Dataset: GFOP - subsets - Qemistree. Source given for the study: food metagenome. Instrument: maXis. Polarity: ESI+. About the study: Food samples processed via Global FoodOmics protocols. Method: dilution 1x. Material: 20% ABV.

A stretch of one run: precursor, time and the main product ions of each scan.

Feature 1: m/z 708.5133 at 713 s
135.0030 21
185.0447 39
203.0511 128
226.9514 21
337.1046 31
365.1046 999
366.1069 162
367.1094 26
495.2641 47
496.2831 36
551.3307 72
552.3378 46
607.3869 109
608.3994 55
663.4564 78
664.4656 32
705.4608 33
705.7926 27

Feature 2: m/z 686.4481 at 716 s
190.8993 37
203.0557 26
356.2125 25
365.1056 236
366.1073 25
475.2857 31
481.3076 37
481.8126 33
510.3139 28
649.4122 53
670.7766 51
671.1139 84
683.4307 40
684.6973 35
686.4489 999

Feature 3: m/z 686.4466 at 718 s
135.0000 23
207.0231 24
365.1053 174
366.1059 42
394.2412 27
417.2473 27
423.2654 41
481.3082 41
510.3179 27
559.5135 28
568.3611 30
649.4224 27
670.7789 32
671.1118 51
671.4427 31
683.4241 24
684.7042 39
686.4517 999

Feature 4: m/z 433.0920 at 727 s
158.9630 22
184.9808 33
185.0403 154
186.0419 20
203.0527 560
204.0543 33
365.0369 32
365.1050 999
366.1080 146
367.1112 32

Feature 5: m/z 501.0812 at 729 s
134.9993 23
185.0399 141
186.0458 24
203.0517 347
204.0542 36
365.1057 999
366.1100 152
387.0847 35

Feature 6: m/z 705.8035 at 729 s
158.9629 21
185.0416 26
203.0511 59
226.9502 35
337.1047 20
365.1051 999
366.1068 155
367.1130 21
387.0865 35
417.2509 40
423.2734 23
452.7868 28
475.2856 23
510.8081 23
690.1362 36
690.7927 54
705.7988 588

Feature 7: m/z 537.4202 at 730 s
135.0042 6
203.0515 17
204.0555 5
220.1117 29
221.1187 20
235.1230 119
236.1263 21
282.2793 21
283.2841 5
299.3049 8
312.1644 15
313.1693 9
325.1690 67
326.1747 20
327.1821 5
365.1033 21
366.1049 10
367.1086 7
445.3607 18
446.3646 66
447.3655 20
535.3229 9
537.4203 999

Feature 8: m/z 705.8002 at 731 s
185.0405 22
203.0526 113
226.9505 27
365.1059 999
366.1110 149
367.1164 23
417.2463 34
452.2818 21
475.2897 41
481.2984 33
481.8065 22
533.3279 47
539.3371 24
690.1269 57
690.4662 38
691.1317 21
705.7986 499

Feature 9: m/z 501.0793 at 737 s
90.9761 26
104.9924 29
135.0013 33
160.0356 38
184.9793 24
185.0408 183
203.0510 367
204.0586 26
226.9491 25
365.0379 47
365.1043 999
366.1049 116
367.1128 50

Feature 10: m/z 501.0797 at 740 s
158.9631 30
185.0408 163
186.0441 33
203.0517 333
365.1051 999
366.1075 183
367.1134 37

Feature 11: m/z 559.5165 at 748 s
90.9768 44
132.9868 41
135.0026 46
158.9645 48
185.0432 50
365.1054 165
559.5178 999

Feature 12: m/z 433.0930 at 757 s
184.9745 21
185.0410 197
203.0513 509
204.0546 41
365.0364 21
365.1053 999
366.1104 107
367.1080 39
431.2974 21
